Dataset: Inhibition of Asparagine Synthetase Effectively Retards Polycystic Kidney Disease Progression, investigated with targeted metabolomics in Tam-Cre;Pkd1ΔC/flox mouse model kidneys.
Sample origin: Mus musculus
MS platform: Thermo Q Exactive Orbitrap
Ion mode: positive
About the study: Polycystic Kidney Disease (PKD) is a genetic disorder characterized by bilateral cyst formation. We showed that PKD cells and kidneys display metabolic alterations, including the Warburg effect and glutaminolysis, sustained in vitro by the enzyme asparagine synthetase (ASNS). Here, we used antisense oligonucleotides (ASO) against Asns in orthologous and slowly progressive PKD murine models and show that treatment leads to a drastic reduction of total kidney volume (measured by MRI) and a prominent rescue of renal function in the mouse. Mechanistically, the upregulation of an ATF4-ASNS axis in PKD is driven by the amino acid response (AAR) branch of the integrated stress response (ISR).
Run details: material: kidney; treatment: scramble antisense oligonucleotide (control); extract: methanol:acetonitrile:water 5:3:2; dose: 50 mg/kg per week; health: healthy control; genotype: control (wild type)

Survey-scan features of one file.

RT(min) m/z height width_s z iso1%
3.64 137.082 1.4e5 3 - -
3.64 181.145 1.3e5 9 - -
3.64 142.134 1.2e5 3 - -
3.64 129.122 1.1e5 2 - -
3.64 910.625 1.1e5 2 - -
3.64 170.092 1.1e5 11 - -
3.64 204.124 1.0e5 7 - -
3.64 127.087 1.0e5 12 - -
3.64 139.098 9.2e4 7 - -
3.64 127.106 9.2e4 1 - -
3.64 164.101 8.8e4 4 - -
3.65 149.082 3.8e5 16 1 8
3.65 200.093 1.4e5 29 - -
3.65 108.056 9.6e4 3 - -
3.65 140.082 2.2e6 5 1 6
3.65 179.093 6.6e5 8 1 11
3.65 125.090 4.8e5 4 - -
3.65 98.071 3.9e5 6 - -
3.65 166.097 3.8e5 11 - -
3.65 114.074 3.1e5 4 - -
3.65 202.109 2.5e5 8 - -
3.65 135.079 1.7e5 3 - -
3.65 149.095 1.2e5 5 - -
3.65 102.055 1.0e5 4 - -
3.65 117.066 1.0e5 4 - -
3.65 162.090 9.8e4 9 - -
3.65 139.074 8.0e4 2 - -
3.65 118.050 8.0e4 3 - -
3.65 135.067 8.0e4 3 - -
3.65 141.066 7.8e4 4 - -
3.65 110.071 1.4e6 2 - -
3.65 176.106 3.0e5 30 - -
3.65 76.039 2.0e5 4 - -
3.65 71.060 8.1e4 4 - -
3.65 181.108 8.1e4 14 - -
3.66 154.134 1.3e5 7 - -
3.66 103.087 1.3e5 5 - -
3.66 123.079 1.5e6 2 - -
3.66 97.076 1.2e6 3 - -
3.66 96.068 4.0e5 3 - -
